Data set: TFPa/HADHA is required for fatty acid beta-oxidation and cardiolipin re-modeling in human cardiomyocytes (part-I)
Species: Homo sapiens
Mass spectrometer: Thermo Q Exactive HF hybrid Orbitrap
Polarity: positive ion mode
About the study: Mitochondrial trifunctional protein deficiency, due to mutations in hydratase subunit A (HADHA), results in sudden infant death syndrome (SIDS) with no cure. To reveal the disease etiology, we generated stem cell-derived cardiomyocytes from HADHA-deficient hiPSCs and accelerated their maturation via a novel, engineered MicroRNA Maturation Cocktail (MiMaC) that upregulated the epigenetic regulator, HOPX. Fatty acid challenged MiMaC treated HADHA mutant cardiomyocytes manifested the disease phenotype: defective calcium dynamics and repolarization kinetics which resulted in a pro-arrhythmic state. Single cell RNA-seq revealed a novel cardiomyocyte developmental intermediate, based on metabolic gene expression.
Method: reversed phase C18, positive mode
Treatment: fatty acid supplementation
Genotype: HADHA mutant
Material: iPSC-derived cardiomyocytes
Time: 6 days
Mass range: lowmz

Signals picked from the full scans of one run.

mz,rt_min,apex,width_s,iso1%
368.2699,8.99,1.8e5,13,-
130.1545,8.99,1.6e5,3,-
294.9391,8.99,5.8e4,3,-
550.6282,8.99,5.2e4,3,-
241.2222,8.99,5.0e4,4,-
179.1432,9.00,4.6e4,4,-
353.2659,9.01,1.0e5,16,-
282.2794,9.01,6.2e4,7,-
217.1050,9.02,9.0e4,11,-
344.8656,9.02,6.1e4,7,-
316.7764,9.02,5.8e4,13,-
165.9256,9.02,5.4e4,4,-
400.8271,9.02,4.9e4,4,-
803.5432,9.03,5.2e4,2,-
196.1803,9.04,1.8e5,4,-
178.0951,9.04,1.6e5,6,-
751.5612,9.04,1.5e5,3,-
266.8495,9.04,1.2e5,5,-
764.5735,9.04,1.1e5,5,-
538.3979,9.04,1.0e5,12,-
346.8806,9.04,5.6e4,3,-
136.0216,9.05,5.5e4,11,-
214.1453,9.06,1.6e5,13,-
160.0145,9.06,6.3e4,6,-
174.1276,9.06,5.0e4,11,-
232.1138,9.06,4.9e4,4,-
196.1591,9.07,1.9e5,23,-
278.8934,9.07,1.5e5,12,-
156.1383,9.07,1.2e5,2,-
197.1676,9.07,1.1e5,29,-
199.1828,9.07,7.3e4,17,-
184.9858,9.07,6.4e4,7,-
664.4571,9.07,5.9e4,7,-
149.0164,9.08,2.4e5,10,-
515.4129,9.08,6.1e4,5,-
374.7351,9.08,4.9e4,3,-
189.0733,9.08,1.3e5,3,-
132.1658,9.08,1.3e5,2,-
243.9416,9.08,1.2e5,5,-
172.1526,9.08,5.6e4,11,-
353.9860,9.08,4.7e4,5,-
170.1286,9.08,4.7e4,4,-
213.2328,9.09,1.7e5,4,-
159.0267,9.09,6.1e4,13,-
402.8240,9.09,5.3e4,6,-
142.9481,9.10,1.2e5,9,-
430.2439,9.10,1.2e5,4,-
465.3763,9.10,5.6e4,11,-
220.0511,9.11,9.0e4,5,-
310.2012,9.11,5.6e4,5,-
258.1498,9.11,1.5e5,8,-
150.0232,9.11,6.8e4,10,-
170.1540,9.11,6.5e4,5,-
420.8849,9.11,5.8e4,13,-
210.3122,9.13,1.6e5,4,-
241.2221,9.13,5.6e4,2,-
196.1799,9.14,2.0e5,6,-
266.8495,9.14,1.2e5,5,-
194.1487,9.14,6.0e4,8,-
140.1434,9.14,5.4e4,7,-
308.2073,9.14,5.3e4,10,-
214.1481,9.14,1.9e5,4,-
237.0759,9.14,1.6e5,2,-
359.0993,9.14,1.2e5,7,-
151.0303,9.14,1.2e5,6,-
351.9886,9.14,1.1e5,4,-
362.0176,9.14,1.0e5,10,-
172.1332,9.14,6.1e4,11,-
160.0144,9.15,6.6e4,4,-
335.8686,9.15,6.6e4,8,-
341.7981,9.15,5.8e4,12,-
167.1542,9.16,1.3e5,3,-
195.1859,9.16,1.1e5,4,-
803.5431,9.16,5.2e4,6,-
142.1226,9.17,1.0e5,5,-
152.1070,9.17,4.9e4,9,-
145.1780,9.17,1.2e5,2,-
186.1855,9.17,5.3e4,14,-
212.1970,9.17,4.7e4,3,-
342.1676,9.18,2.0e5,5,-
664.4569,9.18,6.0e4,3,-
218.1514,9.19,1.3e5,2,-
312.7822,9.19,4.7e4,11,-
196.8650,9.20,1.7e5,4,-
158.9640,9.20,1.7e5,5,-
196.1798,9.20,2.0e5,2,-
128.9535,9.20,1.1e5,4,-
228.2324,9.20,1.1e5,5,-
1129.3150,9.20,7.2e4,5,-
391.2987,9.20,6.6e4,7,-
229.1082,9.20,4.7e4,3,-
130.1532,9.21,2.1e5,4,-
342.8687,9.21,1.3e5,3,-
276.1982,9.21,6.4e4,8,-
142.9385,9.21,6.1e4,6,-
533.4418,9.21,4.9e4,4,-
218.1213,9.22,2.2e5,2,-
310.2009,9.22,5.9e4,4,-
144.1383,9.23,1.2e5,5,-
1130.3124,9.23,1.2e5,2,-
